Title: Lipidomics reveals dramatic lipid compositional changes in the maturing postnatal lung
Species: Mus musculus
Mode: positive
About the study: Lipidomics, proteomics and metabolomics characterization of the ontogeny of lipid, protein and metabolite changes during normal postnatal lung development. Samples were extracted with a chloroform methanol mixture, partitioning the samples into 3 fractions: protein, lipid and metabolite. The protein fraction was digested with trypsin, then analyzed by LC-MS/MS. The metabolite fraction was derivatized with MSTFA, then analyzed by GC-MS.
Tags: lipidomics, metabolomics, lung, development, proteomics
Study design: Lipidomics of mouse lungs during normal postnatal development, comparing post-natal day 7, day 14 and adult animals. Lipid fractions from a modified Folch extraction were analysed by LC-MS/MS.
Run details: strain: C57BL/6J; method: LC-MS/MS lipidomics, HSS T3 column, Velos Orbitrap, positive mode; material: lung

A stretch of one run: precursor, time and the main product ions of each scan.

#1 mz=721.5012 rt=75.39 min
mass/charge	184.0310	185.0414	309.1635	479.5377	493.5452	497.3881	537.4924	539.2788	549.4421	661.5825	665.5857	685.3119	703.6333	704.6007
RelativeIntensity	100	22	6	12	7	8	13	9	7	16	9	8	61	7

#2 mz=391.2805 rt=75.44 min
mass/charge	71.0647	113.0665	148.9928	167.0435	261.1871	279.1148	373.2410
RelativeIntensity	11	33	100	19	20	89	14

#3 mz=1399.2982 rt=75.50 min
mass/charge	357.4058	531.7084	747.8228	749.6635	917.8917	953.9110	1022.3185	1090.0907	1204.1257	1232.1493	1300.2491	1381.5831	1382.3105	1383.1528
RelativeIntensity	6	11	8	6	6	9	7	12	8	11	14	25	100	7

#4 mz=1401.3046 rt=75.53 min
mass/charge	383.3763	495.4663	655.1313	683.8871	687.6578	700.8680	761.3763	822.8824	952.9343	975.1527	1341.3704	1382.5201	1383.4280	1384.3110
RelativeIntensity	6	8	6	9	8	7	8	7	6	6	6	14	29	100

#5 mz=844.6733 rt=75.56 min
mass/charge	183.9338	184.9322	524.5086	600.5800	827.6959	828.8409
RelativeIntensity	100	18	4	4	21	12

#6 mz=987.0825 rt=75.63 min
mass/charge	512.5640	603.2730	606.7606	621.6326	687.7236	689.7318	713.8016	782.9532	850.7782	926.8657	951.1198	968.2651	968.9675	969.9772
RelativeIntensity	10	12	11	11	35	10	14	15	15	17	14	21	100	90

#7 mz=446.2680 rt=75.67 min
mass/charge	100.1091	141.0717	292.2280	322.2163	353.1930	386.2772	387.2999	388.4242	404.3760	410.2714	411.2961	428.2617	429.2888	430.1129
RelativeIntensity	11	7	9	6	9	18	6	14	6	6	12	63	65	100

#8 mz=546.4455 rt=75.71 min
mass/charge	156.0954	411.1916	446.4685	447.2822	470.3016	486.3817	488.4088	528.3494	529.3007
RelativeIntensity	13	3	6	100	3	6	6	38	51

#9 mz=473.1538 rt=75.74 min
mass/charge	103.0749	116.9673	195.0346	237.0813	361.1537	417.2165
RelativeIntensity	4	23	100	31	8	10

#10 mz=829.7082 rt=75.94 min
mass/charge	184.0129	573.5246	688.7443	770.5399	811.7378	812.8428
RelativeIntensity	100	3	4	5	33	5

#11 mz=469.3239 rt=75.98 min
mass/charge	270.2126	325.2248	329.2323	339.3132	349.2084	381.2802	409.2966	411.3055	412.4803	423.2901	426.3865	433.3040	451.2980	452.4154
RelativeIntensity	11	8	30	11	6	8	13	20	10	12	7	16	100	41

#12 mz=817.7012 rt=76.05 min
mass/charge	184.0250	185.0422	186.0932	799.6752	800.5153
RelativeIntensity	100	14	7	23	5

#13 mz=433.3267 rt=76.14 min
mass/charge	85.0974	99.0779	127.1247	141.0263	149.0336	275.0545	289.0242	293.1490	307.1386	320.8065	322.8524	323.8203	415.2693	416.2272
RelativeIntensity	37	19	72	64	17	100	90	32	25	78	48	10	33	16

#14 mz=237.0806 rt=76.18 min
mass/charge	116.9671	117.9704	134.9772	178.1216	195.0344	196.0376
RelativeIntensity	60	33	4	5	56	100

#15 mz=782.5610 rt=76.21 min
mass/charge	183.9661	509.4041	523.5263	599.5898	641.5681	723.4689	724.5507	764.7108
RelativeIntensity	100	4	4	9	8	49	17	6

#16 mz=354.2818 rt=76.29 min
mass/charge	103.0488	175.0428	336.2981	337.1740
RelativeIntensity	100	61	6	33

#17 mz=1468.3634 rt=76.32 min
mass/charge	700.6011	732.5850	733.6694	734.7108	748.6295	774.8753	883.7861	886.7817	1231.5684	1310.2253	1360.0969	1409.1580	1440.4104	1452.1490
RelativeIntensity	16	19	34	100	20	16	16	20	16	18	23	16	14	18

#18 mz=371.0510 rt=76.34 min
mass/charge	129.0701	147.0114	195.0452	241.1583	244.1877	259.1391	260.2997	287.1014	294.9376	311.0548	328.9385	352.2693	353.1420	354.9507
RelativeIntensity	9	13	20	18	6	35	7	7	13	14	100	7	67	52

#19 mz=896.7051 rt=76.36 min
mass/charge	183.9812	311.2813	313.2116	549.6263	551.5223	575.4895	577.4080	597.4883	599.4958	601.6410	623.5967	861.7089	878.7313	879.7631
RelativeIntensity	24	6	6	8	100	28	12	6	20	5	36	6	7	84

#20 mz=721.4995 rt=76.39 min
mass/charge	184.0073	184.9747	453.4333	459.5276	537.6317	551.5416	597.4849	645.4561	659.4390	661.4240	686.1510	702.7845	703.6799	704.6859
RelativeIntensity	100	18	7	8	20	10	10	8	11	24	11	10	73	8

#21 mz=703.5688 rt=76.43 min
mass/charge	183.9695	364.2005	365.2440	685.5384	686.5859
RelativeIntensity	100	14	9	25	5

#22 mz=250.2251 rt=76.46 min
mass/charge	138.1228	140.1467	152.1214	153.0968	178.1361	179.1233	190.0863	191.0612	192.1951	193.1312	208.2087	232.1498	233.1831
RelativeIntensity	100	18	5	25	51	29	34	4	4	47	4	8	12

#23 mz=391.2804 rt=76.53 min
mass/charge	71.1054	113.0717	148.9487	166.9250	261.1742	279.0831	331.3081	373.2652	374.3654
RelativeIntensity	15	34	100	15	16	98	4	15	8

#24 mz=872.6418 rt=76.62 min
mass/charge	183.9897	210.2202	287.2805	313.3441	551.5902	573.4568	575.6221	577.5240	599.5493	601.5624	627.6727	687.7296	854.8184	855.7585
RelativeIntensity	21	7	4	4	35	13	43	12	50	8	4	5	9	100

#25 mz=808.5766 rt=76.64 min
mass/charge	183.9871	185.1300	392.2861	509.0843	623.5643	625.5403	667.5674	684.6655	749.4774	750.5715	773.6611	790.5255	791.6190
RelativeIntensity	100	3	3	3	3	6	6	5	32	48	4	18	12

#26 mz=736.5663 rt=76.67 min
mass/charge	184.0717	185.0752	186.0760
RelativeIntensity	100	26	11

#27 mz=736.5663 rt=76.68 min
mass/charge	184.0310	185.0208	186.0795	439.4743	552.6685	663.4384	677.1825	700.5334	701.7305	718.5620	719.6041
RelativeIntensity	100	28	14	5	3	8	5	3	5	15	6

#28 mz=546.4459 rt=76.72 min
mass/charge	446.1580	447.3207	528.4653	529.3761
RelativeIntensity	3	100	19	24

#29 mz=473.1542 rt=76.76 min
mass/charge	103.0747	116.9673	134.9774	195.0345	237.0812	361.1533	417.2160
RelativeIntensity	5	16	4	100	36	8	16

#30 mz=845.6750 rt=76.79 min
mass/charge	183.9962	185.0330	704.7025	786.6307	827.7389	828.8125
RelativeIntensity	100	12	3	4	18	7

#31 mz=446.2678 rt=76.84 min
mass/charge	100.1230	290.2637	308.2286	369.2643	386.2297	388.3287	405.4038	410.3617	411.3210	428.2549	429.1844	430.0430	430.9291	432.5103
RelativeIntensity	11	9	9	7	14	7	8	7	11	56	59	100	6	7

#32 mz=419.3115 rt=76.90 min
mass/charge	85.1069	113.1006	127.0440	149.0060	261.2068	274.2821	275.0814	289.2202	293.0992	359.2288	363.2236	377.1794	401.3154	402.2464
RelativeIntensity	17	6	61	15	8	8	100	7	20	7	8	5	30	11

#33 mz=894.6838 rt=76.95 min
mass/charge	183.9811	549.6140	573.5826	575.5672	597.6179	599.5499	621.3275	623.5010	649.4512	834.7550	835.7126	836.6388	876.7998	877.7789
RelativeIntensity	91	87	15	55	39	24	48	17	18	21	56	26	22	100

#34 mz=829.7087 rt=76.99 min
mass/charge	183.9512	184.9279	573.4805	646.5748	688.6586	769.5962	770.5215	771.6854	811.6781	812.8152
RelativeIntensity	100	5	4	4	6	3	6	6	42	4

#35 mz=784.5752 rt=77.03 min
mass/charge	183.9881	185.0332	483.3711	528.3911	601.5726	643.5754	654.4001	724.8081	725.6387	726.6101	749.7302	766.0712	766.8038	767.9102
RelativeIntensity	100	5	3	3	6	10	3	9	27	11	3	4	15	3

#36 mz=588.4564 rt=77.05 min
mass/charge	142.1073	340.2556	362.2408	399.0965	445.3541	458.2227	514.4728	517.6233	528.4779	530.3398	552.3819	553.2795	570.5410	571.3259
RelativeIntensity	51	11	8	8	8	12	8	12	7	7	7	9	100	29

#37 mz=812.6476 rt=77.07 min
mass/charge	184.0151	185.0411	627.6479	671.7426	753.5842	754.6464	794.7343	795.7563
RelativeIntensity	100	12	8	9	9	12	20	3

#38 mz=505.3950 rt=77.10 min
mass/charge	237.2054	302.1886	356.3075	364.3494	375.2887	407.3301	417.3130	429.2394	445.4747	446.4586	447.3511	486.7959	487.4235	488.3481
RelativeIntensity	6	5	5	6	7	7	8	11	19	11	14	8	100	37

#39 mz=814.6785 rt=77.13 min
mass/charge	184.0037	185.0322	629.6118	673.5717	771.6075	796.0720	796.7073
RelativeIntensity	100	14	3	4	4	4	28

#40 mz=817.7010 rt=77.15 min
mass/charge	184.0084	184.9766	186.0072	799.1102	799.7380	800.7036
RelativeIntensity	100	14	5	6	24	4

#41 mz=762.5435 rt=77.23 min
mass/charge	184.0050	184.9579	186.0005	607.4504	621.5785	663.4429	744.6426	745.6133
RelativeIntensity	82	8	3	12	8	100	7	3

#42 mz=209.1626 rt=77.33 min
mass/charge	111.0654	112.1289	121.1144	135.1301	149.1780	150.1407	151.1808	152.1138	153.1262	165.9081	167.0467	181.1097	191.1263	192.1039
RelativeIntensity	8	4	6	4	18	5	21	100	5	11	20	6	82	33

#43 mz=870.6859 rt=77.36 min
mass/charge	184.0484	551.5324	597.4790	599.6367	852.8145	853.7931
RelativeIntensity	100	4	4	3	5	16

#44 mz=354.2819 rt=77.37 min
mass/charge	103.0297	175.0522	336.1339	337.1653
RelativeIntensity	100	64	7	33

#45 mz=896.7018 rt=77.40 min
mass/charge	183.9782	293.2306	311.1491	549.5609	551.5143	575.5776	577.5494	597.4991	599.5983	601.5656	623.5028	861.8406	878.7114	879.7521
RelativeIntensity	35	5	7	7	100	33	13	10	22	5	38	6	10	94

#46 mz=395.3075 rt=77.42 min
mass/charge	153.1094	193.1464	196.2041	240.0696	253.2935	281.1552	320.9878	335.2923	337.2594	338.3564	349.4305	359.2682	377.2373	378.3011
RelativeIntensity	6	7	5	5	4	6	10	36	14	4	4	15	100	21

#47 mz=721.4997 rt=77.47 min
mass/charge	183.9697	185.0402	313.2398	455.2676	533.3812	537.4909	551.6075	645.6104	661.5875	685.5594	687.6112	689.5686	703.6112	704.4318
RelativeIntensity	100	24	6	6	6	10	6	6	8	9	6	6	42	8

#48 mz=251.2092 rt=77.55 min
mass/charge	124.0391	139.0792	153.1140	154.0652	179.0941	180.0564	191.1032	192.1877	193.0717	194.0607	208.1532	209.0908	233.1330	234.0881
RelativeIntensity	14	23	17	100	25	16	40	11	22	33	9	9	51	28

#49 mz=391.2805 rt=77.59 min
mass/charge	113.1225	148.9788	166.9614	261.0109	279.0790	334.2487	373.2388	374.2962
RelativeIntensity	29	100	20	15	92	3	14	3

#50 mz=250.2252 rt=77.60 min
mass/charge	138.1047	140.1081	152.1030	153.1064	178.1331	179.2013	190.1087	192.1699	193.1311	222.1339	232.1837	233.2267
RelativeIntensity	100	26	4	22	53	26	41	8	33	4	11	10

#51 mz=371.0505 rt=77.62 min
mass/charge	128.9674	147.0233	194.9850	234.2956	241.1093	259.1509	294.9661	311.1829	312.7092	328.9284	329.6561	353.1254	354.1388	355.0945
RelativeIntensity	14	15	35	6	8	52	13	17	9	100	6	62	11	62

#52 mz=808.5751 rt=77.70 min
mass/charge	183.9985	184.9681	496.5052	537.6241	552.4682	625.5605	667.6755	684.7363	748.4769	749.5278	750.5500	790.0609	790.7080	791.7332
RelativeIntensity	100	4	4	12	4	14	4	4	6	53	67	5	9	4

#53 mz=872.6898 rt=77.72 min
mass/charge	183.9938	184.9934	210.2472	549.4797	551.4895	573.5911	575.4960	577.4840	599.5619	601.4731	687.6118	837.7344	854.6694	855.7135
RelativeIntensity	30	8	7	4	31	10	45	14	46	15	5	7	12	100

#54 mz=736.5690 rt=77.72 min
mass/charge	124.9990	184.0720	185.0755	186.0762
RelativeIntensity	3	100	25	11

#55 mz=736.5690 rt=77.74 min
mass/charge	184.0105	185.0252	186.0538	497.3488	552.5969	663.5139	678.5868	700.5316	701.4608	718.5503	719.3854
RelativeIntensity	100	27	10	3	4	8	6	3	4	16	6

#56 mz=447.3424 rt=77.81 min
mass/charge	85.0887	99.0857	141.1083	149.0869	289.0645	307.1537	429.3849
RelativeIntensity	22	17	69	7	100	29	4

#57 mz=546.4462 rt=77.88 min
mass/charge	156.1065	267.0512	447.3777	473.3439	486.4004	487.3225	488.3660	500.6012	504.3497	508.1196	510.6047	518.0683	528.3590	529.3885
RelativeIntensity	6	3	100	4	3	5	14	3	4	5	3	3	31	71

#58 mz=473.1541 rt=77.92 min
mass/charge	103.0746	116.9672	167.1529	195.0343	237.0809	361.1533	417.2158
RelativeIntensity	9	18	4	100	38	13	18

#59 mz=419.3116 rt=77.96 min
mass/charge	71.0765	113.1554	127.0613	148.9824	166.9948	225.1730	275.0406	293.1499	345.1588	359.1590	361.2966	377.1186	401.3376	402.2385
RelativeIntensity	13	6	55	11	4	4	100	28	4	9	4	13	31	11

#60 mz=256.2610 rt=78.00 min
mass/charge	128.1468	139.8605	141.1193	142.1129	153.1151	196.1113	197.1731	198.2014	199.2457	211.1203	213.0999	214.2184	238.1789	239.0833
RelativeIntensity	31	9	10	12	7	100	16	34	8	7	9	30	84	42

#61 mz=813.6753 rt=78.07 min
mass/charge	183.9521	795.6742
RelativeIntensity	100	26

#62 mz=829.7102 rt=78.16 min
mass/charge	183.9940	688.7627	769.6445	770.5865	771.5045	811.6909	812.5105
RelativeIntensity	100	10	4	14	5	41	5

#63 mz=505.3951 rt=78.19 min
mass/charge	181.1762	364.3402	404.3662	429.3853	433.1931	445.4093	447.1643	451.4129	459.3913	469.4192	487.4219	488.4475	489.3631	497.1671
RelativeIntensity	8	11	9	12	11	16	9	8	10	16	100	23	8	8

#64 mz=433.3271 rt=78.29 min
mass/charge	98.9835	149.0220	208.9514	210.9483	433.3300
RelativeIntensity	100	26	8	14	4

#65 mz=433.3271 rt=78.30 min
mass/charge	85.0540	99.1282	127.0707	141.0919	148.9921	210.9646	275.0330	289.0658	293.1205	307.2396	320.8843	322.8534	415.3939	416.3850
RelativeIntensity	31	16	60	67	18	12	96	95	31	26	100	57	36	22

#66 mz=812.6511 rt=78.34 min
mass/charge	184.0124	185.0334	627.5903	671.6766	728.6368	753.6135	754.5752	769.4635	770.7777	794.7673	795.6976
RelativeIntensity	100	14	5	12	4	21	21	3	4	17	7

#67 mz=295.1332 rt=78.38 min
mass/charge	123.0846	139.0480	179.0878	180.1718	221.0557	222.2750	223.1516	235.1515	236.1295	237.0284	238.1683	253.1717	277.1367	278.2704
RelativeIntensity	8	10	7	7	12	7	19	23	9	93	22	10	100	18

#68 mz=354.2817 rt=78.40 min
mass/charge	103.0468	175.0834	337.2064
RelativeIntensity	100	62	31

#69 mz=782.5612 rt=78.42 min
mass/charge	184.0008	509.5526	523.5225	526.4756	537.6248	599.5062	641.6561	722.8978	723.5291	724.5540	764.6730
RelativeIntensity	100	5	7	4	4	17	17	4	87	74	8

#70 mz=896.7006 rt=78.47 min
mass/charge	184.0120	313.3303	549.5499	551.5436	575.4939	577.5640	597.5378	599.5643	623.5070	811.6707	837.7090	838.6997	878.8848	879.7714
RelativeIntensity	45	5	5	71	25	12	7	22	32	5	5	4	9	100

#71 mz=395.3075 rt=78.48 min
mass/charge	193.2289	210.1497	267.1901	283.1700	333.1787	335.1050	337.1954	338.2175	339.1339	352.2950	359.3625	377.2148	378.3636	379.2368
RelativeIntensity	8	7	6	13	9	29	10	9	7	8	15	100	26	7

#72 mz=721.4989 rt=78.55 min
mass/charge	184.0042	184.9993	483.5139	517.6558	537.6219	580.5580	591.3258	597.5203	647.4530	661.4482	663.6289	685.4736	703.7114	704.6483
RelativeIntensity	100	19	12	8	19	8	9	27	8	18	19	6	56	12

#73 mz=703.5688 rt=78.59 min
mass/charge	184.0318	339.3287	340.2520	364.2225	365.2151	645.4991	685.5573	686.5576	703.5666
RelativeIntensity	100	3	3	10	12	3	23	3	5

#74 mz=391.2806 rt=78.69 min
mass/charge	71.1057	113.1126	148.9774	167.0807	261.1183	279.0930	331.1813	373.2302	374.2597
RelativeIntensity	13	30	99	22	18	100	4	12	4

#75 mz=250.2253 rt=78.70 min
mass/charge	138.0573	140.1180	153.0856	178.0759	179.1063	190.1796	191.1308	192.0625	193.1417	232.2086	233.0612
RelativeIntensity	100	24	35	62	42	35	5	7	46	9	14

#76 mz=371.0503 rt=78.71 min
mass/charge	129.0668	147.1244	161.1733	195.0588	241.1902	259.1730	269.0497	295.0411	309.2869	311.0383	328.9951	353.2756	354.2445	355.1140
RelativeIntensity	13	10	5	24	16	39	7	10	7	12	100	60	11	47

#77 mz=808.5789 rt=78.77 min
mass/charge	183.9931	392.2568	535.5192	537.5457	625.5990	667.5962	684.6415	732.6101	749.4792	750.5461	751.5052	790.5492	791.6349
RelativeIntensity	66	4	4	4	10	6	7	4	49	100	4	7	5

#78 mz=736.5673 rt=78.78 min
mass/charge	184.0720	185.0756	186.0762
RelativeIntensity	100	25	11

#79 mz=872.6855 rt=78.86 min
mass/charge	183.9854	185.1159	210.1885	551.5051	573.5649	575.4618	576.6753	577.5009	599.4658	601.5836	687.7183	837.8574	854.1661	855.6819
RelativeIntensity	43	9	5	36	17	52	3	10	62	11	5	6	4	100

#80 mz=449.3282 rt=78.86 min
mass/charge	141.0757	142.1699	288.2859	289.2778	290.2270	291.1936	308.2688	309.2361	375.3621	391.2956	413.4269	431.3449	432.2441	433.2081
RelativeIntensity	34	29	12	26	51	70	16	24	8	24	8	100	33	17

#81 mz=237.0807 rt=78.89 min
mass/charge	116.9671	117.9704	134.9776	178.1208	195.0342	196.0377
RelativeIntensity	59	31	6	8	45	100

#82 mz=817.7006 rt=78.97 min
mass/charge	183.9581	185.0102	185.9787	677.5027	759.6650	799.6823	800.5647
RelativeIntensity	100	15	4	3	4	25	4

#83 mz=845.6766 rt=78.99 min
mass/charge	183.9612	185.0229	785.6963	827.7795
RelativeIntensity	100	12	3	19

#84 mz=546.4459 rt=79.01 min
mass/charge	156.0440	339.3943	404.4427	425.2607	447.2707	453.3386	468.4522	486.3668	488.4079	510.4983	511.2592	528.4476	529.3608	535.2545
RelativeIntensity	8	6	6	7	99	7	8	7	22	10	14	56	100	6

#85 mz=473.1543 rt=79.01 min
mass/charge	103.0746	116.9672	195.0345	237.0813	267.1197	305.0919	361.1532	417.2165
RelativeIntensity	8	38	100	14	3	9	21	9

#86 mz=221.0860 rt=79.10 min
mass/charge	84.0889	124.0696	136.1743	138.0872	161.0268	161.9772	163.1196	164.0928	175.1445	178.0632	179.0609	193.1141	203.1469	204.2222
RelativeIntensity	6	40	4	100	24	7	6	68	6	19	10	7	28	14

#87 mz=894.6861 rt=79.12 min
mass/charge	184.0468	547.5760	549.5819	575.5983	595.5486	597.5586	599.5516	607.3883	621.6323	834.7111	835.7572	836.6608	876.7554	877.7440
RelativeIntensity	79	10	60	33	11	10	12	12	10	16	100	15	35	88

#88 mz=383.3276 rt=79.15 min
mass/charge	163.1866	175.1330	191.1598	239.2202	247.2248	271.2036	309.1315	323.2246	325.2831	327.1460	341.3177	347.2944	365.2641	366.1623
RelativeIntensity	9	8	7	7	37	10	12	17	11	41	8	9	100	26

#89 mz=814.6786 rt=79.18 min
mass/charge	184.0119	184.9684	629.6642	673.5953	755.6046	756.6517	771.5270	796.7380
RelativeIntensity	100	13	5	8	3	4	5	27

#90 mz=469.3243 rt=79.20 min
mass/charge	165.1405	225.1481	285.3170	321.3161	329.1938	339.0442	340.3627	381.2116	393.4180	409.2869	411.2722	451.3382	452.3291	460.9160
RelativeIntensity	8	7	6	6	32	6	7	12	7	25	32	100	41	8

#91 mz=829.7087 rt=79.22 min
mass/charge	184.0067	688.7080	769.6383	770.5454	771.4708	811.6929	812.8082
RelativeIntensity	100	6	6	10	8	36	4
